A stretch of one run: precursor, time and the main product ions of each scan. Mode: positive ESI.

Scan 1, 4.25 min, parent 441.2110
441.208   1000
258.978   331
243.057   319
366.120   319
291.117   313
301.117   301
439.361   301
278.856   294
154.067   288
125.074   282
133.104   276
439.270   270
239.086   264
259.186   264
426.746   258
185.093   251
241.099   245
383.149   245
239.135   239
432.067   239
439.136   239
259.074   233
342.067   215
299.122   209
409.439   209
417.126   209
241.040   203
296.079   203
263.207   196
141.959   190
228.071   190
293.143   190
311.083   190
261.104   184
339.141   184
421.271   184

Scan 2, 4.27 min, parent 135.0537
135.054   1000
114.536   279
79.508   139

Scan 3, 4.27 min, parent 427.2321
427.230   1000
237.134   268
89.059   238
324.258   211
345.234   207
98.056   203
189.114   199
367.274   199
253.093   195
153.143   188
186.897   169
216.028   169
177.054   161
339.211   161
266.888   157
103.075   153
111.044   153
163.148   153
370.196   153
425.371   153
425.295   146
267.122   142
425.232   142
372.142   134
407.104   134
163.059   130
283.087   130
368.850   130
305.120   119
389.207   119
282.194   115
345.208   111
390.944   111
413.215   111
391.219   107
274.009   103

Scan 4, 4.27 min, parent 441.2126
441.210   1000
439.226   433
114.059   320
439.269   303
160.029   292
193.175   287
231.118   281
313.203   281
414.911   281
363.222   275
263.123   270
219.052   264
207.067   259
369.152   259
394.910   259
314.114   253
224.091   247
416.188   242
385.247   236
199.142   230
234.176   230
344.177   230
197.082   225
267.116   225
383.227   225
389.686   225
147.119   219
342.133   219
359.170   219
439.353   219
261.120   208
301.103   208
341.239   208
397.864   197
349.244   185
413.223   185

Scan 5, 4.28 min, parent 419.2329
401.210   1000
245.141   699
213.112   690
333.048   611
127.108   513
214.112   513
297.089   513
191.069   504
295.087   487
386.704   487
125.103   460
155.143   442
366.105   434
126.099   416
383.068   416
174.066   398
282.923   398
201.117   389
167.151   372
417.198   372
192.074   363
227.108   363
305.249   363
193.087   345
120.084   336
167.071   336
218.155   336
327.115   336
349.206   336
417.284   336
419.238   336
178.122   327
206.089   327
383.208   327
344.831   319
137.064   310

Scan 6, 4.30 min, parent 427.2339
425.249   1000
425.290   710
177.054   479
184.050   470
416.244   470
425.221   470
135.112   427
240.142   410
404.128   410
173.846   402
179.103   402
89.053   393
197.070   393
155.106   385
328.145   367
209.081   359
211.098   350
407.052   350
139.073   342
257.195   333
313.166   333
392.250   333
411.238   325
239.144   308
312.227   308
327.108   308
340.321   308
345.174   308
404.872   308
106.088   299
245.176   299
384.197   299
406.098   299
211.061   291
247.033   291
261.152   291

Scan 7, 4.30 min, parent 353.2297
353.228   1000
351.369   450
269.008   386
231.039   336
91.079   322
291.226   322
351.223   322
229.100   314
166.073   307
258.117   293
334.196   286
167.110   279
140.121   271
233.136   271
283.157   257
307.184   229
317.223   214
276.880   207
241.137   193
306.240   164
348.089   43

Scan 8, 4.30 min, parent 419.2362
419.242   1000
417.237   736
358.221   618
215.041   536
376.205   527
321.143   491
131.019   473
269.089   473
379.189   464
367.114   455
135.041   427
273.163   427
163.120   418
167.070   418
341.250   391
289.132   382
347.180   382
294.254   373
201.094   364
239.120   364
262.114   364
375.175   364
188.052   354
333.172   354
297.113   345
318.085   345
181.059   336
313.124   336
295.070   327
325.176   327
363.214   327
417.150   327
199.114   318
217.158   300
231.094   300
373.190   291

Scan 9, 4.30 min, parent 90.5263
88.021   1000
79.015   669
88.091   244
81.090   104

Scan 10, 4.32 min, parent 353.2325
353.233   1000
101.058   537
306.129   528
351.176   471
271.060   423
286.935   423
319.182   398
335.248   398
351.202   382
305.121   374
311.157   374
123.118   366
164.123   366
287.036   366
220.102   358
187.118   350
209.124   350
331.088   342
187.153   325
351.228   309
241.136   301
279.159   301
331.142   301
313.131   268
189.040   252
258.930   252
313.174   244
195.043   228
155.049   122
195.249   73
330.003   73

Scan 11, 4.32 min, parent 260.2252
242.213   1000
243.057   788
244.150   774
243.219   732
134.114   704
152.059   704
238.100   634
193.054   605
77.111   577
181.121   563
242.082   563
109.106   549
214.916   535
182.188   493
187.085   324

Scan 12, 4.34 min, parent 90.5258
79.017   1000
88.022   583
88.433   146
88.847   83

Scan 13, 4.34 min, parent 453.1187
453.115   1000
305.095   644
451.287   548
451.391   513
125.099   478
168.086   469
433.660   469
450.939   469
247.063   461
151.080   443
277.139   443
149.020   417
275.205   417
433.275   417
307.069   400
86.002   383
211.087   383
397.091   383
419.245   383
233.158   365
109.062   356
225.087   356
259.164   348
293.133   348
373.141   348
163.065   339
388.898   339
265.062   313
183.099   304
407.298   304
363.207   296
367.130   296
433.168   296
450.305   296
254.110   287
267.122   287

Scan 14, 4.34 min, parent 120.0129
120.012   1000
97.030   351
75.024   40

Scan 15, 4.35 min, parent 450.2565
448.260   1000
144.081   736
414.729   655
427.240   655
133.099   632
247.064   632
355.722   575
145.087   563
448.231   563
386.963   552
193.060   517
297.110   506
380.243   506
416.675   506
277.119   494
379.201   494
377.228   471
417.260   471
334.091   460
392.286   460
309.174   448
431.299   448
162.066   437
204.209   437
249.145   437
447.288   437
149.021   425
359.253   425
429.141   425
318.170   414
356.146   414
413.167   414
148.044   402
174.108   391
233.148   391
240.130   391

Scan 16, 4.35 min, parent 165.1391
82.066   1000
138.128   677
96.079   500
165.138   484
111.118   460
151.998   411
84.959   314
156.133   290

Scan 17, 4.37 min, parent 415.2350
415.230   1000
413.270   650
147.078   607
125.096   564
305.301   457
413.009   450
357.244   443
255.206   421
171.094   414
349.103   407
273.114   400
390.673   379
149.027   371
354.359   371
109.110   364
152.059   343
252.120   343
279.166   343
136.092   329
149.048   314
150.077   314
217.149   314
376.047   314
195.096   307
333.201   307
378.241   307
352.138   300
256.169   293
307.184   293
190.150   286
207.141   286
319.158   286
153.091   279
303.210   279
167.074   271
227.125   271

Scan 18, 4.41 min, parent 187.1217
187.121   1000
103.952   222
156.061   179
183.142   179
81.868   161
95.048   158
142.002   158
143.995   154
159.109   151
158.062   147
178.035   140
163.113   136
181.129   136
183.808   129
139.898   118
105.048   108
142.052   50
141.091   39

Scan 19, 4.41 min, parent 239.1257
239.126   1000
227.126   480
160.981   457
230.037   441
95.087   370
209.112   339
163.856   323
197.015   299
192.066   276
196.937   244
170.012   236
198.794   228
198.979   228
217.079   134
235.072   110
195.866   63

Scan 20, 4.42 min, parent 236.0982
236.094   1000
194.952   783
227.072   783
233.860   754
164.110   681
209.032   565
213.112   551
174.970   522
90.974   493
149.060   493
195.041   290

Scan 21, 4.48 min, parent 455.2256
455.228   1000
177.091   163
231.076   157
291.110   157
242.930   146
163.108   140
369.167   140
245.183   137
155.070   134
444.709   134
407.293   131
222.083   129
219.093   126
453.249   126
133.118   123
345.086   123
415.158   123
191.146   120
269.099   120
452.088   120
246.924   117
407.141   114
133.083   111
405.020   111
135.103   109
209.118   106
395.244   106
412.932   106
439.201   106
448.412   106
391.223   103
309.174   100
438.232   100
285.132   97
442.213   97
145.099   94

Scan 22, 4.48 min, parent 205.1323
205.129   1000
164.059   385
89.941   364
165.136   322
138.057   301
178.120   280
187.147   273
165.154   259
180.990   245
177.886   126
181.027   77

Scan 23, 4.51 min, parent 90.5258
88.023   1000
79.022   246
79.111   53
80.048   27
77.106   20

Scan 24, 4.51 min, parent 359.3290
240.232   1000
359.330   727
241.239   336
239.982   143
135.821   130
207.178   126
149.055   124
243.992   119
327.133   119
239.831   117
169.142   115
232.084   113
183.862   108
193.084   104
334.906   104
233.048   98
257.115   98
313.114   98
341.262   95
321.179   91
233.091   89
357.172   89
259.144   87
343.249   82
145.097   80
119.084   78
120.100   74
250.087   74
327.065   74
167.071   69
340.307   69
310.795   67
333.219   67
187.156   65
270.916   65
301.138   65

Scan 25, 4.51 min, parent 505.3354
505.331   1000
278.136   271
417.963   263
265.095   259
166.086   243
155.143   210
267.012   210
467.320   210
233.796   202
252.913   202
370.035   202
452.710   202
225.093   198
272.106   198
250.188   193
383.177   189
415.207   189
305.176   185
219.097   181
315.953   181
331.124   181
224.091   173
387.205   173
184.059   165
195.135   165
251.124   165
243.181   161
488.281   161
503.338   161
201.109   156
303.119   156
361.965   156
469.230   152
235.035   148
83.053   144
197.177   144

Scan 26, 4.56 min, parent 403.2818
270.244   1000
226.218   636
403.281   359
284.221   293
271.243   183
237.143   147
295.234   137
231.136   132
272.894   122
285.219   120
387.244   115
213.103   112
356.157   112
124.834   110
221.819   110
227.223   110
283.057   110
293.205   110
365.154   108
383.262   108
357.157   105
369.236   105
179.103   98
235.093   98
355.130   98
93.067   95
221.135   95
87.942   93
268.907   93
273.184   93
359.261   93
361.171   93
284.269   90
221.082   88
227.171   88
360.283   88

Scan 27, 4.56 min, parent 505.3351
505.337   1000
350.214   349
360.668   328
247.052   323
376.170   323
135.117   286
221.112   286
177.112   265
233.075   254
408.064   254
499.135   254
136.891   243
405.089   238
503.222   238
99.039   228
168.013   228
299.233   228
165.082   222
183.062   222
277.149   222
265.185   217
306.240   217
427.231   217
394.104   212
405.213   212
428.700   212
306.153   201
353.083   201
255.091   196
342.181   196
414.655   196
259.083   190
503.267   190
279.145   185
315.851   185
393.153   185

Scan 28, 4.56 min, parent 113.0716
113.068   1000
87.061   430
86.059   421

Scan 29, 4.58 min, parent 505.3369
505.336   1000
482.869   418
420.177   397
503.296   397
277.172   384
163.119   363
367.438   363
468.081   356
250.203   349
495.701   349
461.029   343
292.106   329
176.079   322
277.115   322
415.243   322
265.114   315
449.785   315
89.059   308
304.089   308
334.851   308
340.123   308
245.173   301
250.182   301
484.238   301
217.143   294
263.200   294
239.083   281
317.156   281
322.338   267
328.066   260
398.268   260
435.738   260
188.106   253
414.250   253
457.806   253
487.315   253

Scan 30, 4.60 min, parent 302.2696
266.249   1000
236.236   417
257.102   417
109.100   403
137.055   389
235.135   389
292.116   368
207.150   347
247.114   333
200.193   326
178.997   312
183.174   312
237.241   306
248.150   306
248.235   299
231.106   292
219.211   278
263.275   264
165.169   257
226.228   250
222.219   243
254.012   229
202.134   222
264.240   222
284.260   215
266.171   188
267.249   174
265.224   167
237.269   76

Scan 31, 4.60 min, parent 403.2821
270.244   1000
226.214   474
227.222   371
178.069   279
403.276   263
271.247   203
131.090   173
151.087   152
337.097   152
201.083   149
137.059   146
106.870   141
174.158   141
238.072   138
326.080   127
348.412   127
196.108   125
201.044   125
308.374   125
123.118   122
266.830   122
83.879   119
363.199   119
365.101   119
97.072   117
133.848   111
239.083   111
329.190   111
396.710   111
363.154   108
147.865   106
284.246   106
401.247   106
284.218   103
178.040   98
263.010   98

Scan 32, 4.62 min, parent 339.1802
339.178   1000
240.225   228
307.170   228
337.056   228
333.088   214
99.078   205
274.091   205
282.171   201
337.253   201
133.063   188
247.111   179
198.909   174
286.194   165
237.082   161
303.191   161
306.247   152
337.100   143
227.162   138
266.872   138
331.203   134
306.912   130
241.240   107
337.144   107
336.268   98
308.342   89
293.235   58

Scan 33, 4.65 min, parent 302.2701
266.243   1000
302.268   802
236.236   707
250.106   460
249.135   428
269.945   421
265.182   413
182.105   405
267.245   405
267.270   397
142.997   389
235.123   365
112.076   349
239.095   349
265.150   349
154.161   341
218.017   333
249.226   333
177.120   325
167.056   317
227.213   317
246.152   310
285.216   310
151.112   294
255.234   286
279.069   286
258.082   278
265.232   270
184.845   262
284.300   262
176.951   254
162.192   246
267.766   238
248.244   222
284.252   190
259.144   182

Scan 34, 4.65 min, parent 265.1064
265.104   1000
177.963   268
139.038   209
227.021   201
242.143   172
247.174   167
263.104   159

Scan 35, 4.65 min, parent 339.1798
339.179   1000
240.227   240
261.098   187
313.829   172
192.091   151
149.140   131
95.087   124
306.191   124
91.119   114
166.809   114
246.946   111
251.107   111
291.104   111
123.120   109
205.105   106
231.045   106
143.111   104
305.152   104
337.236   101
239.022   96
228.122   93
307.027   91
305.176   88
301.207   86
316.130   83
320.203   83
238.241   81
337.287   71
306.069   66
269.145   63
319.207   63
207.144   61
227.174   51
298.878   43

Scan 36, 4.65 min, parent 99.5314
97.026   1000
88.022   815

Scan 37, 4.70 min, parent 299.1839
299.182   1000
240.233   652
174.069   107
209.066   107
93.075   100
207.075   96
286.874   96
270.180   94
249.990   90
108.061   85
226.216   85
153.054   81
193.986   81
241.080   81
249.129   79
295.136   77
239.136   75
256.191   75
257.249   75
240.031   73
217.165   68
240.102   68
283.881   62
191.928   60
233.902   58
297.241   58
242.909   56
214.968   45
214.796   41
241.059   41
241.108   41
280.160   34

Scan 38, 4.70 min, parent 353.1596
353.158   1000
303.195   103
265.111   91
110.979   90
331.667   85
240.155   83
295.266   83
221.088   68
282.131   66
184.072   63
333.207   61
344.296   58
182.121   56
170.926   51
313.255   51
351.215   51
341.016   50
289.968   47
136.094   45
331.200   43
137.071   28
195.129   28
240.238   27
209.130   23
334.164   22
253.220   18
259.077   18
97.089   10

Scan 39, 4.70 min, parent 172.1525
172.152   1000
147.989   425
132.003   356
149.938   343
142.117   315
152.956   281
154.950   253
114.091   226
130.004   226
144.026   137
128.113   103

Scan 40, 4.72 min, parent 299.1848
299.183   1000
240.232   635
241.224   72
83.087   64
201.191   60
256.188   57
267.965   57
286.134   57
147.080   53
240.128   53
240.263   53
183.180   50
285.730   49
249.132   47
276.937   46
219.833   45
249.280   45
287.771   45
83.053   44
87.081   44
239.908   43
258.984   42
129.056   40
112.057   39
240.158   39
291.026   34
174.838   33
220.273   33

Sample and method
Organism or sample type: Homo sapiens
MS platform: maXis
Study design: Skin molecules were sampled by swabbing the hands of volunteers and their mobile phones to test whether traces of a person can be detected on objects. Runs cover several hand samples per volunteer plus one phone sample.
Sample: method: C18 reverse phase, ESI positive, maXis; material: hand skin swab; extract: ethanol-water (1:1); clinical group: healthy
Data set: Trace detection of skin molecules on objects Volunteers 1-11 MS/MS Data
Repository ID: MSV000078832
